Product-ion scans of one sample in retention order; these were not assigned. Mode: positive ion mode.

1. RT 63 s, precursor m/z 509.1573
299.0892	0.14
282.0830	0.10
281.0788	1.00
269.0822	0.04
252.0729	0.06
251.0678	0.34

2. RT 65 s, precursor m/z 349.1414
349.1436	0.90
347.0963	1.00
304.1115	0.04
303.1068	0.22
261.0985	0.06
234.9969	0.05
227.0776	0.06
217.0531	0.04
168.0696	0.04
167.1105	0.05
160.0946	0.03
145.0460	0.04
127.0411	0.06
121.0280	0.06

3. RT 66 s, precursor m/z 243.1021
243.1030	1.00
229.0868	0.04
217.0542	0.05
215.1086	0.04
213.0587	0.12
211.0762	0.04
203.0711	0.08
201.1287	0.05
201.0508	0.21
199.0744	0.05
189.0557	0.70
188.9686	0.06
188.0419	0.03
187.0392	0.08
175.0383	0.04
173.0595	0.09
161.0625	0.04
161.0149	0.04
159.0394	0.04
147.0460	0.06
144.0966	0.03
138.0563	0.03
132.0539	0.11
131.0498	0.23
115.0518	0.05
105.0323	0.05
97.0314	0.05
83.0481	0.03

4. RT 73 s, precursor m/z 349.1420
349.1433	1.00
347.1653	0.19
347.1272	0.20
342.1181	0.05
271.1066	0.05
231.0614	0.07
190.0885	0.07
188.0674	0.05
185.1139	0.05
181.0782	0.05
177.0519	0.05
170.1273	0.06
169.1225	0.19
167.1059	0.05
152.0735	0.05
151.1126	0.08
147.0432	0.05
145.0437	0.13
139.0624	0.05
135.1202	0.08
127.0374	0.14
107.0469	0.06
105.0318	0.07
105.0190	0.09
97.0300	0.05
93.0686	0.06
85.0652	0.10
85.0278	0.16

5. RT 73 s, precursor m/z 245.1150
245.1167	1.00
229.0871	0.46
214.0582	0.05
213.0953	0.05
213.0572	0.05
206.9912	0.04
201.0528	0.16
199.0426	0.04
190.0548	0.15
189.0545	0.90
189.0093	0.04
187.0365	0.13
184.0789	0.05
173.0412	0.09
166.9652	0.04
162.0842	0.04
161.0621	0.07
160.0515	0.04
157.0542	0.04
138.0949	0.06
131.0872	0.04
131.0493	0.47
130.0489	0.06
127.0363	0.04
120.0571	0.08
116.0712	0.06
101.0241	0.05
83.0490	0.06

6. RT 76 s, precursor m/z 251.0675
251.0688	1.00
249.1236	0.07
234.9923	0.08
233.0805	0.07
232.0884	0.09
218.0480	0.09
206.1188	0.07
205.0926	0.08
190.0799	0.07
188.0814	0.07
184.0892	0.07
177.0552	0.08
175.0796	0.14
162.0545	0.07
147.0376	0.10
146.0576	0.16
145.0235	0.08
144.0977	0.07
144.0522	0.21
129.0967	0.10
127.0327	0.10
121.0266	0.07
113.0233	0.08
105.0171	0.17
101.0230	0.07
86.0323	0.10
85.0267	0.07
83.0471	0.09

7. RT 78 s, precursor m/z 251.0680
251.0664	1.00
237.0467	0.09
223.0831	0.11
215.0884	0.08
204.0661	0.13
195.0175	0.07
194.0502	0.07
191.0676	0.15
187.0085	0.09
176.0794	0.11
170.0625	0.07
158.0952	0.11
155.0637	0.10
148.0732	0.08
147.0446	0.11
145.0688	0.09
142.0617	0.07
137.0623	0.12
129.9777	0.10
129.0256	0.08
129.0122	0.07
127.0402	0.17
119.0514	0.07
111.0104	0.11
105.0345	0.07
103.0534	0.08
82.0381	0.07
81.0337	0.09

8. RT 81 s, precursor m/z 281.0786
281.0811	1.00
265.0924	0.16
264.0872	0.11
261.1299	0.13
258.0815	0.16
249.0954	0.10
247.0815	0.34
246.1322	0.11
245.0907	0.13
235.1356	0.11
231.0919	0.14
229.0753	0.10
221.0708	0.28
220.0636	0.19
219.0607	0.11
203.1447	0.10
178.0558	0.16
175.0678	0.15
173.0426	0.16
157.0568	0.24
151.1100	0.14
150.0516	0.10
149.0235	0.09
129.0192	0.14
120.0830	0.10
109.0290	0.09
106.0368	0.17
105.0335	0.62

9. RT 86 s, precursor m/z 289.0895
289.0906	1.00
285.0175	0.06
275.0744	0.05
272.1200	0.04
272.0842	0.04
271.0770	0.06
266.9987	0.04
251.0729	0.06
248.9991	0.04
243.0421	0.04
236.0929	0.32
230.1144	0.08
230.0891	0.17
229.0866	0.18
216.0979	0.07
215.0631	0.04
202.0831	0.08
197.0419	0.04
189.0780	0.03
184.0512	0.04
183.1032	0.04
176.0706	0.04
175.0387	0.04
153.0177	0.05
144.0776	0.04
142.0506	0.05
127.0401	0.08
85.0292	0.05

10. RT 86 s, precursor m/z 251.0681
251.0665	1.00
249.0767	0.21
243.2709	0.23
229.0846	0.18
223.0678	0.15
222.0860	0.27
213.0208	0.22
206.1215	0.18
205.1333	0.23
204.1059	0.22
193.1115	0.29
190.0541	0.26
188.0693	0.17
185.0760	0.15
177.0548	0.86
174.0063	0.16
163.1126	0.20
157.0467	0.18
130.0621	0.19
129.0214	0.15
127.0400	0.15
113.0181	0.16
111.0059	0.18
105.0320	0.34
95.0828	0.16
86.0952	0.14
86.0334	0.20
85.0302	0.16

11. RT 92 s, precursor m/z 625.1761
625.1819	0.60
622.0263	0.65
609.1714	0.20
608.1764	0.22
607.1666	1.00
589.1555	0.40
571.1489	0.18
529.1370	0.24
511.1266	0.21
505.1331	0.46
488.1325	0.25
487.1229	0.91
469.1130	0.33
457.1077	0.19
451.1010	0.22
439.1096	0.34
421.0962	0.26
409.0901	0.41
385.0895	0.26
379.0800	0.20
367.0806	0.42
355.0800	0.89
351.0918	0.23
337.0668	0.26
325.0706	0.51
319.0760	0.29
303.0717	0.30
105.0320	0.23

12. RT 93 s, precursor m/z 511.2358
511.2362	1.00
509.2187	0.04
509.1590	0.05
508.1902	0.02
469.2100	0.02
380.1697	0.02
353.0924	0.04
349.1799	0.06
299.0905	0.06
293.0705	0.03
282.0807	0.07
281.0787	0.46
275.0547	0.03
270.0803	0.03
269.0762	0.02
264.1203	0.02
259.0976	0.03
251.0675	0.20
219.0640	0.02
217.0509	0.11
197.0807	0.03
167.1035	0.02
159.1139	0.02
149.0963	0.02
145.0289	0.02
139.0397	0.03
105.0327	0.03
85.0275	0.02

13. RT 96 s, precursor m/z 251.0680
251.0701	1.00
240.0741	0.05
237.1306	0.07
234.0785	0.11
234.0367	0.08
231.8981	0.06
203.0792	0.07
196.0495	0.07
195.0744	0.07
193.0876	0.06
193.0691	0.06
192.0655	0.13
188.1047	0.05
174.0673	0.08
173.1310	0.06
160.0865	0.06
146.0174	0.07
134.0385	0.12
131.0454	0.05
127.0364	0.06
123.0390	0.05
121.1005	0.10
119.0903	0.05
115.0573	0.06
110.0667	0.05
105.0320	0.06
99.0435	0.08
79.0549	0.05

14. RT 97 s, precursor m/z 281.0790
281.0803	1.00
279.1367	0.08
267.1833	0.11
264.1317	0.17
263.0519	0.11
247.1182	0.09
245.1123	0.09
235.0895	0.19
221.0836	0.23
217.1017	0.08
204.9996	0.10
192.1411	0.08
186.0229	0.08
166.0925	0.18
164.9508	0.09
158.1152	0.22
157.9844	0.11
149.0875	0.10
140.0707	0.11
122.0939	0.10
120.0442	0.14
119.0839	0.11
109.0651	0.09
105.0332	0.08
82.0723	0.08
81.0715	0.08
81.0342	0.09
80.0560	0.09

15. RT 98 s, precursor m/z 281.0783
281.0782	1.00
273.1046	0.09
264.1321	0.12
264.0880	0.09
255.0985	0.12
247.0853	0.13
235.0844	0.13
234.9863	0.10
222.0925	0.08
221.0779	0.18
204.9801	0.11
177.0536	0.27
174.9626	0.08
166.0132	0.13
164.0463	0.10
159.1029	0.10
133.1021	0.09
132.0969	0.08
130.0757	0.09
128.0713	0.11
120.0437	0.30
116.0684	0.08
115.0843	0.09
103.0570	0.13
101.0637	0.12
89.0578	0.10
86.0957	0.08
81.0344	0.09

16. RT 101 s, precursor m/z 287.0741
287.0745	1.00
255.1333	0.03
243.1044	0.06
242.0837	0.05
241.0946	0.04
240.1026	0.04
240.0555	0.04
233.0871	0.04
230.0647	0.03
229.0843	0.09
226.1003	0.03
225.0371	0.03
201.8431	0.04
196.0941	0.03
193.0392	0.03
188.0405	0.04
185.1311	0.04
175.0380	0.06
163.0659	0.06
157.1339	0.10
156.0808	0.03
147.1148	0.03
145.0627	0.03
137.0271	0.03
134.0938	0.03
123.0420	0.03
120.0788	0.03
86.0977	0.07

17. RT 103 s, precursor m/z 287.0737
287.0737	1.00
283.0692	0.01
274.0494	0.04
271.0862	0.02
269.1103	0.03
266.0859	0.01
266.0660	0.02
260.7124	0.02
250.0991	0.02
243.0491	0.03
241.0885	0.02
229.0859	0.15
204.0720	0.02
200.0834	0.02
195.0973	0.02
186.1139	0.06
181.0783	0.01
158.0723	0.02
153.0697	0.01
151.0359	0.02
150.0804	0.01
149.0772	0.01
140.9717	0.01
137.0576	0.02
135.0603	0.01
125.0596	0.02
85.0248	0.01
84.1129	0.02

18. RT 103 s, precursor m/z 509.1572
507.2108	0.20
507.1130	0.20
506.2167	0.06
469.1910	0.05
326.1458	0.07
317.1131	0.06
311.1483	0.08
299.0903	0.12
291.1212	0.10
282.0865	0.17
281.0786	1.00
269.0822	0.07
252.0680	0.04
251.0682	0.60
243.1587	0.05
225.1427	0.04
208.0768	0.05
207.1348	0.05
207.0599	0.06
177.0549	0.35
175.0370	0.05
148.0535	0.05
147.1165	0.05
147.0780	0.06
145.0483	0.06
143.0852	0.05
121.0988	0.05
99.0447	0.05

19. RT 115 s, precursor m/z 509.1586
509.1630	0.21
507.2520	0.06
507.2077	0.11
507.1638	0.08
488.1922	0.14
369.1156	0.07
327.1443	0.07
326.1392	0.15
307.0952	0.08
299.0887	0.13
282.0790	0.18
281.0787	1.00
269.0813	0.08
259.0946	0.16
252.0716	0.09
251.0681	0.48
209.0802	0.12
208.0692	0.10
207.0676	0.25
177.0536	0.29
175.0408	0.07
167.1087	0.09
163.0680	0.06
147.0428	0.07
145.0489	0.13
145.0284	0.11
127.0392	0.09
121.0636	0.08

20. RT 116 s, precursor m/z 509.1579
509.1598	0.08
507.2135	0.09
488.1900	0.15
369.1222	0.04
327.1423	0.08
326.1393	0.12
311.1498	0.04
300.0947	0.04
299.0884	0.12
289.0867	0.05
282.0814	0.14
281.0789	1.00
269.0795	0.08
259.0973	0.24
252.0701	0.08
251.0685	0.39
209.0797	0.09
208.0703	0.06
207.0665	0.29
178.0612	0.05
177.0555	0.26
165.0899	0.04
163.0547	0.05
149.0971	0.06
145.0269	0.07
127.0387	0.09
121.1016	0.05
121.0652	0.07

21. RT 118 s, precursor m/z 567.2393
567.2409	1.00
483.2068	0.04
482.2070	0.15
481.2036	0.65
463.1893	0.05
440.1859	0.02
439.1821	0.17
422.1740	0.02
421.1730	0.05
379.1608	0.05
319.1375	0.02
307.1319	0.02
303.1266	0.02
302.1239	0.10
301.1405	0.03
299.1107	0.03
285.1194	0.02
284.1137	0.18
283.0599	0.03
277.1274	0.09
260.1208	0.08
259.1190	0.46
230.0928	0.03
207.0666	0.04
202.0953	0.03
177.0523	0.02
168.0869	0.02
132.0446	0.03

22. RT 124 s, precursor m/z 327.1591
327.1595	1.00
298.1185	0.04
297.1109	0.23
286.1130	0.03
285.1137	0.20
271.0978	0.23
259.0988	0.07
255.0651	0.06
253.0858	0.07
242.0526	0.03
241.0490	0.10
240.0718	0.07
239.0701	0.24
231.0646	0.04
227.0680	0.06
225.0914	0.03
225.0523	0.03
217.0488	0.05
215.0701	0.03
213.0521	0.06
211.0755	0.05
203.0338	0.06
183.0777	0.06
169.1037	0.03
168.0676	0.03
167.1083	0.03
155.0869	0.03
120.0815	0.04

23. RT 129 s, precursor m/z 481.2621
481.2613	1.00
479.2466	0.37
479.1762	0.04
466.1816	0.08
399.1297	0.06
331.0743	0.04
322.1371	0.04
301.1430	0.05
284.1677	0.06
269.1801	0.04
269.0784	0.12
252.0709	0.11
251.1216	0.04
251.0677	0.70
229.0900	0.05
219.0648	0.05
207.0663	0.10
201.1725	0.04
195.0282	0.05
188.0823	0.05
175.0399	0.06
167.1071	0.10
152.1059	0.18
151.0361	0.08
149.0953	0.14
127.0394	0.04
121.0993	0.06
121.0657	0.09

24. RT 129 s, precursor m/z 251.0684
251.0656	1.00
243.0155	0.09
241.0811	0.12
238.0704	0.11
234.1591	0.12
233.1612	0.13
233.1171	0.09
219.1062	0.12
213.1340	0.13
204.0299	0.11
203.1129	0.12
194.0970	0.15
193.1287	0.21
172.0531	0.09
155.0668	0.23
144.0987	0.11
142.0720	0.19
140.1082	0.11
132.0513	0.10
130.0761	0.10
127.0560	0.10
118.0491	0.11
109.0294	0.09
107.0522	0.15
105.0278	0.14
99.0295	0.09
88.0105	0.17
87.0070	0.14

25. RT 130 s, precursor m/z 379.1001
379.1002	1.00
377.2088	0.11
336.1286	0.16
335.1194	0.10
314.1486	0.09
313.1401	0.57
313.1031	0.08
304.0590	0.10
267.1306	0.09
267.0963	0.10
257.0782	0.17
255.1057	0.10
233.1187	0.08
233.0847	0.08
219.0660	0.09
204.0314	0.08
198.0512	0.11
197.1068	0.09
187.1120	0.17
183.0666	0.10
175.1518	0.08
175.0603	0.10
158.1161	0.12
149.0983	0.22
131.0845	0.18
127.0346	0.13
109.0998	0.11
86.0945	0.12

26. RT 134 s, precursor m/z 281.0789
281.0818	1.00
279.1700	0.10
279.1448	0.10
253.1162	0.09
251.0223	0.10
249.0618	0.10
244.9959	0.10
243.0487	0.09
223.2735	0.09
208.8160	0.18
207.0977	0.11
202.1100	0.11
201.0885	0.11
190.9966	0.10
188.9869	0.11
185.0425	0.11
177.0380	0.10
172.0746	0.13
160.0314	0.09
148.1102	0.11
132.0560	0.11
120.0851	0.11
107.0863	0.16
105.0339	0.09
95.0461	0.13
85.0286	0.11
84.0861	0.09
81.0681	0.09

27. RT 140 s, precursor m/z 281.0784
281.0801	1.00
263.0899	0.15
260.0729	0.08
252.0527	0.08
235.0811	0.09
234.1478	0.16
233.1213	0.14
233.0858	0.08
222.0891	0.09
211.1335	0.09
207.0666	0.18
203.0746	0.09
201.0529	0.07
197.0680	0.11
192.0664	0.07
189.0526	0.07
177.0532	0.10
171.0422	0.08
162.0412	0.08
159.0000	0.07
145.0277	0.07
137.0934	0.12
135.1146	0.09
133.1014	0.10
121.1009	0.11
120.0792	0.07
120.0435	0.18
112.0781	0.08

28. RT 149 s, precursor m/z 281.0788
281.0797	1.00
268.7846	0.12
264.0806	0.11
260.1068	0.12
252.2658	0.13
252.1169	0.10
249.1067	0.11
224.1618	0.10
219.0809	0.19
214.0866	0.14
212.0785	0.11
208.1003	0.17
203.0219	0.11
201.1590	0.12
195.0309	0.15
175.0362	0.10
158.9799	0.18
155.0837	0.12
152.0565	0.14
140.9863	0.10
137.0995	0.12
134.9950	0.13
124.9918	0.15
121.0671	0.27
114.0930	0.17
112.0789	0.11
107.0727	0.19
98.9780	0.22

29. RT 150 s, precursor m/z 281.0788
281.0767	1.00
267.0867	0.11
262.1743	0.10
249.0870	0.08
247.1635	0.10
243.1511	0.11
242.1014	0.09
237.0271	0.07
223.0392	0.07
221.0884	0.11
216.0963	0.08
212.0672	0.10
201.0965	0.11
167.0914	0.07
163.1465	0.13
161.1214	0.06
152.0855	0.09
151.0879	0.08
141.0669	0.07
139.0726	0.06
139.0401	0.10
137.1358	0.09
137.0940	0.09
129.1003	0.09
122.0341	0.07
109.1003	0.07
109.0640	0.08
83.0505	0.07

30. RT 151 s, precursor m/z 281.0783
281.0805	1.00
273.1124	0.09
257.1005	0.08
251.0940	0.11
249.0027	0.07
241.1902	0.08
236.1450	0.07
234.0774	0.06
230.0628	0.09
224.1649	0.08
224.0865	0.09
219.0458	0.08
189.0569	0.09
179.0026	0.07
177.0060	0.09
175.1141	0.07
175.0370	0.10
174.0216	0.08
158.0168	0.08
147.1129	0.06
144.9538	0.06
141.0243	0.07
140.1492	0.09
133.0823	0.09
131.0483	0.08
122.0570	0.08
119.0485	0.06
99.9771	0.07

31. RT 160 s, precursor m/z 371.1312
371.1316	0.87
369.1230	0.09
352.1187	0.04
351.1077	0.18
286.0997	0.09
285.0936	0.51
267.0854	0.05
251.0702	0.03
225.0765	0.05
209.0680	0.05
208.0681	0.08
207.0652	1.00
177.0529	0.03
176.0406	0.04
175.0390	0.43
147.0432	0.21
119.0488	0.12
109.0264	0.03
85.0280	0.05
81.0319	0.05

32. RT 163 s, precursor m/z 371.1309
371.1321	0.59
369.1208	0.11
352.1157	0.03
351.1070	0.11
285.0960	0.32
267.0826	0.03
225.0777	0.04
208.0677	0.09
207.0651	1.00
207.0314	0.04
175.0390	0.31
147.0435	0.11
109.0272	0.03
85.0301	0.03

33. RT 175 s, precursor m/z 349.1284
349.1305	1.00
347.0787	0.25
334.0703	0.02
332.0528	0.07
317.0365	0.02
305.1317	0.02
288.0933	0.02
246.1144	0.06
245.1151	0.58
207.0678	0.04
182.0809	0.10
177.0557	0.05
164.0658	0.04
148.0380	0.02
127.0004	0.07

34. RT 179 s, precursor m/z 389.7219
389.7205	1.00
381.7071	0.04
381.2131	0.06
377.2345	0.05
376.7262	0.07
376.2260	0.17
375.7232	0.53
354.7057	0.24
354.2064	0.30
353.7090	0.04
351.2129	0.08
349.1412	0.09
341.2073	0.05
340.7052	0.15
340.2054	0.32
333.1808	0.04
306.1984	0.04
254.1585	0.07
237.1360	0.13
207.0692	0.04
194.1271	0.05
192.1120	0.04
185.1049	0.11
170.0596	0.06
159.0896	0.06
131.0676	0.05
130.0640	0.12
86.0961	0.35

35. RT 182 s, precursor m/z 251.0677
251.0683	1.00
246.0023	0.07
234.0864	0.06
232.7520	0.05
195.0618	0.03
179.0723	0.07
177.1622	0.05
175.0508	0.06
166.0869	0.06
145.0823	0.06
145.0444	0.07
135.1140	0.06
129.0752	0.11
128.0643	0.07
128.0375	0.07
127.1147	0.08
114.9109	0.07
105.0709	0.07
105.0347	0.08
99.0315	0.03
97.0655	0.08

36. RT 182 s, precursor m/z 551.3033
551.3041	1.00
549.2864	0.05
431.1838	0.02
413.1788	0.02
389.2547	0.07
341.0643	0.02
327.1647	0.02
302.0760	0.03
301.1975	0.02
301.0701	0.15
286.0478	0.03
251.1310	0.02
249.1094	0.02
243.0670	0.02
242.1186	0.02
233.1145	0.02
225.1091	0.02
224.1074	0.03
207.0661	0.08
187.0790	0.02
177.0557	0.03
167.1067	0.02
151.0398	0.03
149.0983	0.02
145.0488	0.03
137.0604	0.04
127.0399	0.02
85.0302	0.02

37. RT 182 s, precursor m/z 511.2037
496.1831	0.06
495.1806	0.25
494.1774	1.00
451.1725	0.07
433.1613	0.04
389.1725	0.05
350.1368	0.03
307.1296	0.13
289.1198	0.04
281.0804	0.09
251.0685	0.05
216.0765	0.04
191.0821	0.09
173.0706	0.07

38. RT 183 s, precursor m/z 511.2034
496.1828	0.05
495.1798	0.24
494.1769	1.00
451.1687	0.06
389.1732	0.04
307.1283	0.09
299.0894	0.04
281.0791	0.17
251.0684	0.08
216.0757	0.03
191.0802	0.08
177.0557	0.04
173.0712	0.05

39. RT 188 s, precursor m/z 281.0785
281.0821	1.00
279.2587	0.05
279.1610	0.06
278.1107	0.04
277.0872	0.08
263.1448	0.07
235.9927	0.08
234.1141	0.05
225.0607	0.09
213.0382	0.07
207.0684	0.05
195.1139	0.05
190.0612	0.04
177.0707	0.06
162.0743	0.04
161.0282	0.08
151.1080	0.05
144.0902	0.18
131.0470	0.05
124.1205	0.06
105.0327	0.21
98.9763	0.11
84.0833	0.04

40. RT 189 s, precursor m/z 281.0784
281.0799	1.00
271.1516	0.17
264.0964	0.11
263.0938	0.11
250.9369	0.10
248.9903	0.12
248.1626	0.10
247.1713	0.11
239.1268	0.09
224.1669	0.14
202.1258	0.13
197.0660	0.09
193.0864	0.14
179.0272	0.13
178.0448	0.10
165.1246	0.09
163.0375	0.10
161.0028	0.11
158.0598	0.16
156.1394	0.11
140.0302	0.13
133.0629	0.10
131.0872	0.09
128.9857	0.13
126.1421	0.14
121.0662	0.13
95.0858	0.09
94.0728	0.14

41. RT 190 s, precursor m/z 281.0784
281.0786	1.00
263.1742	0.08
263.1034	0.05
263.0749	0.06
262.1169	0.08
258.0276	0.06
243.1913	0.09
230.0633	0.10
229.0735	0.06
220.0861	0.08
207.1021	0.08
207.0703	0.04
201.0510	0.05
195.1162	0.07
189.1700	0.06
175.1473	0.06
171.1457	0.10
163.1503	0.06
162.9571	0.06
150.0976	0.05
127.0374	0.05
124.9888	0.08
121.1041	0.05
120.0805	0.07
109.0619	0.06
107.0859	0.09
105.0342	0.09
98.9653	0.06

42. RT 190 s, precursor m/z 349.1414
349.1427	1.00
331.2104	0.05
329.1645	0.04
314.1579	0.03
306.1016	0.04
301.0447	0.03
287.0616	0.03
246.0680	0.03
229.0852	0.05
226.1936	0.05
218.1153	0.03
207.0631	0.07
193.1083	0.04
177.0445	0.04
175.1082	0.04
175.0388	0.08
159.0817	0.03
152.0719	0.03
147.0480	0.04
144.0973	0.03
139.1101	0.07
137.1192	0.03
137.0889	0.03
124.9880	0.03
123.0428	0.05
121.0624	0.03
107.0843	0.05
83.0841	0.03

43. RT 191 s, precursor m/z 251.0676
251.0688	1.00
238.1130	0.10
228.0809	0.08
226.0363	0.08
215.0179	0.08
214.0973	0.06
207.1353	0.07
201.0189	0.08
199.0374	0.05
196.0708	0.12
191.0280	0.03
187.1119	0.12
186.9947	0.06
167.0995	0.06
135.1174	0.06
128.0235	0.10
125.0605	0.07
123.1162	0.12
122.0299	0.08
119.0866	0.07
114.0616	0.11
113.0602	0.10
111.1141	0.07
107.0897	0.15
105.0326	0.28
87.0057	0.09
86.0256	0.06
83.0104	0.06

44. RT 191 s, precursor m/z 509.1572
507.2443	0.08
507.1815	0.07
447.1396	0.05
425.1794	0.05
361.1049	0.06
349.1197	0.08
348.1091	0.30
337.0555	0.12
333.0813	0.12
319.0456	0.06
318.0647	0.13
307.1170	0.07
299.0904	0.21
282.0811	0.16
281.0783	1.00
272.0919	0.05
269.0798	0.07
259.0977	0.05
252.0759	0.07
251.0679	0.62
217.0460	0.06
207.0665	0.34
177.0547	0.68
175.0407	0.15
145.0295	0.15
127.0395	0.06
99.0446	0.06
85.0275	0.07

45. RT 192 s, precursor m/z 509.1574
507.1949	0.07
348.1077	0.14
337.0563	0.15
333.0861	0.05
311.1500	0.05
299.0899	0.28
287.0797	0.05
282.0806	0.11
281.0800	1.00
269.0830	0.10
252.0769	0.07
251.0691	0.54
223.1707	0.07
214.0621	0.06
207.0648	0.15
199.0358	0.06
178.0551	0.11
177.0552	0.56
176.0703	0.10
175.0417	0.09
169.1073	0.05
147.0430	0.06
146.0305	0.08
145.0492	0.05
145.0278	0.20
135.0800	0.05
121.1016	0.08
97.0293	0.05

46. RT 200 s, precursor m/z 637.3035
637.3036	1.00
635.3485	0.06
635.2930	0.05
635.2534	0.04
634.3456	0.05
634.2560	0.07
595.3202	0.13
594.3213	0.22
593.3132	0.90
552.3066	0.09
551.3061	0.37
533.2933	0.08
417.2458	0.17
389.2478	0.18
332.0913	0.07
331.0808	0.19
319.2314	0.05
316.0583	0.16
301.0348	0.10
207.0647	0.22
177.0515	0.06
175.0423	0.04
171.1154	0.04
149.0939	0.04
147.0434	0.05
145.0462	0.07
127.0377	0.07
93.0685	0.04

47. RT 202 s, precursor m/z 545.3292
545.3299	1.00
543.3129	0.35
543.1995	0.04
413.1904	0.02
366.2715	0.06
365.2697	0.14
363.2495	0.04
302.0736	0.04
301.0691	0.31
286.0470	0.07
281.2529	0.03
258.0491	0.03
233.1201	0.03
229.0835	0.03
215.1045	0.02
208.0668	0.03
207.0677	0.07
203.0502	0.08
179.0359	0.03
177.0521	0.04
174.0907	0.03
173.0951	0.03
167.1089	0.03
166.0900	0.02
159.1133	0.02
145.1165	0.02
125.0584	0.02
81.0725	0.02

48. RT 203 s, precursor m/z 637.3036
637.3037	1.00
635.3396	0.02
635.2637	0.03
634.3490	0.06
633.3418	0.02
595.3184	0.03
594.3173	0.10
593.3146	0.46
552.3051	0.03
551.3018	0.13
533.2906	0.04
417.2469	0.09
390.2521	0.02
389.2513	0.13
389.1261	0.02
371.1443	0.02
367.2763	0.02
333.0870	0.01
332.0873	0.04
331.0812	0.26
316.0558	0.09
303.1406	0.02
301.0336	0.02
237.1103	0.02
219.1016	0.05
207.0656	0.06
177.0536	0.02
175.0353	0.01

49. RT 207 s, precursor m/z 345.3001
343.1611	0.21
331.0795	0.16
330.0763	0.57
327.2006	0.08
327.1543	0.09
319.1896	0.07
315.0653	0.12
314.0372	0.08
313.0629	0.13
312.0660	0.76
307.2628	0.08
287.0515	0.10
285.0685	0.08
284.0697	1.00
271.0850	0.07
269.0478	0.11
256.0716	0.14
243.1731	0.16
222.1403	0.07
221.1871	0.07
210.0707	0.10
153.9803	0.09
149.0637	0.21
148.0509	0.17
137.1324	0.10
130.0491	0.10
125.0549	0.13
81.0324	0.09

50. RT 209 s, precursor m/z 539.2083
539.2093	1.00
537.2630	0.04
537.1398	0.02
455.1757	0.02
454.1778	0.11
453.1722	0.50
436.1669	0.02
435.1642	0.04
393.1438	0.06
391.1716	0.02
300.0926	0.02
299.0899	0.02
282.0834	0.04
281.0794	0.31
273.1495	0.02
207.0647	0.03
167.0325	0.03
149.0204	0.02
127.0369	0.03
125.0619	0.02

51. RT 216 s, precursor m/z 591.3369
589.3298	0.07
589.1924	0.06
369.1194	0.13
351.1087	0.11
349.1414	0.11
323.2573	0.17
307.2617	0.10
306.2533	0.05
305.2488	0.22
291.2704	0.08
289.2533	0.07
287.2419	0.05
249.0689	0.04
208.0702	0.11
207.1393	0.09
207.0649	1.00
175.0383	0.19
159.1193	0.05
150.1353	0.05
147.1152	0.07
147.0441	0.09
135.1178	0.05
133.1035	0.06
131.0476	0.05
127.0407	0.07
123.1161	0.06
121.0999	0.06
97.1009	0.06

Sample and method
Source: Citrus sinensis
Mass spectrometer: maXis 4G
Preparation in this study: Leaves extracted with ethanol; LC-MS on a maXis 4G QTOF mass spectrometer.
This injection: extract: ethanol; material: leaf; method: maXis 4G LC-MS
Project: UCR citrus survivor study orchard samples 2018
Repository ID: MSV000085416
